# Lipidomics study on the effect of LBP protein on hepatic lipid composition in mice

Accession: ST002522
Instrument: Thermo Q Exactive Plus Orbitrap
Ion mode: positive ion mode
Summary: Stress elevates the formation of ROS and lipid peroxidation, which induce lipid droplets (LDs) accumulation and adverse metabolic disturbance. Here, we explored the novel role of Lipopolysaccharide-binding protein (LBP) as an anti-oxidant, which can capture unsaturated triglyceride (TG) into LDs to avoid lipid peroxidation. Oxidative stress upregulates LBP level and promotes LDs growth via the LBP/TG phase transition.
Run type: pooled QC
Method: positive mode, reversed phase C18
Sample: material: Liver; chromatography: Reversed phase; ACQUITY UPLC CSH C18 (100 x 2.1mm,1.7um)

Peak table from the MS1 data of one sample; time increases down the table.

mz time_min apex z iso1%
245.075 14.62 1.0e6 - -
245.575 14.62 9.5e5 2 29
226.953 14.62 9.1e5 - -
288.923 14.62 7.8e5 - -
965.259 14.62 7.3e5 1 93
1262.397 14.62 6.3e5 1 107
341.110 14.62 4.8e5 - -
220.936 14.62 3.9e5 - -
793.616 14.62 3.5e5 - -
683.599 14.65 3.6e5 - -
634.653 14.67 1.7e6 1 47
538.477 14.67 7.2e5 1 57
656.635 14.67 5.7e5 - -
725.610 14.67 3.5e5 - -
944.744 14.69 2.1e6 1 67
949.700 14.69 1.9e6 1 58
786.665 14.69 9.5e5 1 55
997.778 14.69 6.8e5 - -
798.668 14.69 6.5e5 1 49
803.622 14.69 4.8e5 1 47
638.649 14.72 2.2e6 1 42
660.631 14.72 1.2e6 1 45
791.620 14.72 5.8e5 1 55
657.584 14.72 4.3e5 - -
1002.736 14.72 4.3e5 - -
819.595 14.72 4.1e5 1 62
960.773 14.72 3.6e5 - -
965.727 14.72 3.3e5 1 57
970.761 14.74 3.6e6 1 63
975.716 14.74 3.3e6 1 62
608.638 14.74 2.1e6 1 45
998.790 14.74 1.0e6 - -
991.690 14.74 8.8e5 1 57
630.620 14.74 5.5e5 1 50
830.668 14.74 4.5e5 - -
698.647 14.76 6.9e5 - -
676.665 14.76 6.5e5 1 51
694.639 14.76 5.4e5 - -
699.597 14.79 7.5e5 1 48
938.786 14.81 1.3e6 1 66
684.618 14.81 9.6e5 1 59
891.710 14.81 9.1e5 1 65
886.758 14.81 8.0e5 1 63
996.776 14.81 8.0e5 - -
690.583 14.81 5.1e5 - -
689.574 14.81 3.3e5 - -
751.769 14.83 5.7e6 1 52
895.739 14.83 3.1e6 - -
710.633 14.83 2.9e6 1 42
688.604 14.83 2.9e6 1 48
694.686 14.83 2.6e6 - -
876.805 14.83 1.4e6 - -
723.737 14.83 1.1e6 1 55
910.757 14.83 9.0e5 - -
715.589 14.83 7.8e5 1 50
915.706 14.83 7.4e5 1 57
1001.732 14.83 6.9e5 - -
815.705 14.83 6.6e5 - -
750.568 14.83 5.9e5 1 34
881.765 14.83 5.4e5 1 54
912.772 14.83 5.2e5 - -
855.748 14.83 5.0e5 - -
878.820 14.83 4.8e5 - -
772.553 14.83 4.0e5 - -
802.588 14.83 3.9e5 - -
880.837 14.83 3.7e5 - -
718.621 14.83 3.6e5 1 68
1322.270 14.85 1.0e7 1 94
737.753 14.85 5.3e6 1 55
1300.288 14.85 2.1e6 1 99
740.618 14.85 1.9e6 - -
695.708 14.85 1.3e6 1 47
918.814 14.85 1.0e6 1 68
708.701 14.85 8.2e5 1 67
614.627 14.85 7.1e5 - -
1391.245 14.85 6.0e5 - -
730.589 14.85 5.5e5 - -
734.601 14.85 3.8e5 1 52
808.608 14.85 3.4e5 - -
771.548 14.85 3.4e5 - -
736.649 14.88 4.7e6 1 48
764.679 14.88 1.4e6 1 41
741.604 14.88 1.4e6 1 49
922.758 14.88 6.2e5 1 37
880.764 14.88 4.7e5 - -
885.719 14.88 4.4e5 - -
944.830 14.88 4.2e5 - -
767.620 14.90 7.9e5 1 48
906.780 14.92 4.1e6 1 63
911.734 14.92 2.7e6 1 52
811.645 14.92 4.4e5 - -
1467.253 14.92 3.9e5 - -
936.770 14.95 2.9e6 1 60
941.725 14.95 1.9e6 1 68
932.795 14.95 1.3e6 1 81
885.601 14.95 1.3e6 1 53
654.626 14.95 1.2e6 - -
869.723 14.95 1.2e6 - -
373.239 14.95 1.1e6 - -
806.691 14.95 1.0e6 1 75
854.679 14.95 7.1e5 - -
964.798 14.95 6.1e5 - -
413.269 14.95 5.3e5 - -
628.555 14.95 4.2e5 - -
967.743 14.95 3.8e5 - -
833.588 14.97 9.0e6 1 62
839.669 14.97 8.9e6 - -
855.688 14.97 5.6e6 1 63
203.162 14.97 4.5e6 2 18
645.491 14.97 3.6e6 1 39
535.381 14.97 3.3e6 1 41
713.554 14.97 3.2e6 1 49
603.444 14.97 3.0e6 1 39
399.255 14.97 2.7e6 1 24
203.412 14.97 2.7e6 - -
467.318 14.97 2.6e6 1 37
896.749 14.97 2.6e6 1 55
577.428 14.97 2.5e6 1 32
509.365 14.97 2.3e6 1 32
441.302 14.97 2.2e6 - -
203.168 14.97 2.2e6 - -
455.318 14.97 2.0e6 1 34
591.444 14.97 1.8e6 1 45
523.381 14.97 1.6e6 - -
659.508 14.97 1.5e6 1 49
1612.238 14.97 1.4e6 1 93
671.507 14.97 1.3e6 - -
203.418 14.97 1.3e6 - -
868.720 14.97 1.2e6 - -
204.400 14.97 1.2e6 - -
882.738 14.97 1.2e6 1 60
237.113 14.97 1.0e6 - -
699.537 14.97 9.9e5 - -
331.192 14.97 9.7e5 - -
507.349 14.97 9.6e5 - -
327.306 14.97 9.5e5 - -
384.336 14.97 9.4e5 - -
777.621 14.97 9.2e5 - -
319.192 14.97 9.0e5 - -
301.546 14.97 8.7e5 - -
575.412 14.97 8.7e5 - -
481.333 14.97 8.1e5 - -
387.255 14.97 8.0e5 - -
853.686 14.97 7.4e5 - -
739.569 14.97 7.3e5 - -
763.605 14.97 7.1e5 - -
210.169 14.97 6.8e5 - -
826.672 14.97 6.7e5 1 62
259.243 14.97 6.5e5 - -
204.651 14.97 6.2e5 - -
549.396 14.97 5.9e5 - -
251.129 14.97 5.8e5 - -
477.448 14.97 5.7e5 - -
263.129 14.97 5.5e5 - -
875.575 14.97 5.1e5 - -
204.406 14.97 5.1e5 - -
617.460 14.97 5.0e5 - -
563.412 14.97 4.9e5 - -
245.228 14.97 4.6e5 - -
832.706 14.97 4.6e5 1 78
217.196 14.97 4.4e5 - -
862.697 14.97 4.3e5 1 85
388.257 14.97 3.9e5 - -
427.286 14.97 3.8e5 - -
204.657 14.97 3.7e5 - -
210.175 14.97 3.6e5 - -
964.743 14.97 3.6e5 - -
285.259 14.97 3.5e5 - -
1438.978 14.99 7.2e5 1 62
304.896 14.99 4.5e5 - -
760.648 15.01 1.5e6 1 42
930.780 15.01 3.9e5 - -
765.607 15.03 6.5e5 - -
945.698 15.05 1.5e6 1 62
995.713 15.05 8.9e5 1 56
917.725 15.05 8.8e5 1 61
968.772 15.05 6.1e5 - -
661.469 15.05 3.9e5 - -
972.776 15.08 1.1e7 1 61
977.731 15.08 7.3e6 1 58
1000.806 15.08 3.0e6 1 54
1466.000 15.08 2.0e6 1 49
993.706 15.08 1.6e6 - -
1003.747 15.08 1.5e6 - -
990.760 15.08 1.2e6 1 67
1469.950 15.08 7.4e5 1 106
1488.997 15.08 6.5e5 1 97
913.776 15.08 5.3e5 - -
1493.943 15.08 3.3e5 1 77
664.664 15.10 4.6e6 1 48
686.646 15.10 3.6e6 1 42
813.683 15.10 1.9e6 - -
646.653 15.10 1.8e6 1 50
774.664 15.10 9.6e5 1 58
843.651 15.10 9.3e5 1 62
962.786 15.10 5.7e5 1 69
919.682 15.10 5.2e5 1 62
779.621 15.10 4.6e5 1 43
674.646 15.12 2.7e6 1 45
838.696 15.12 2.3e6 - -
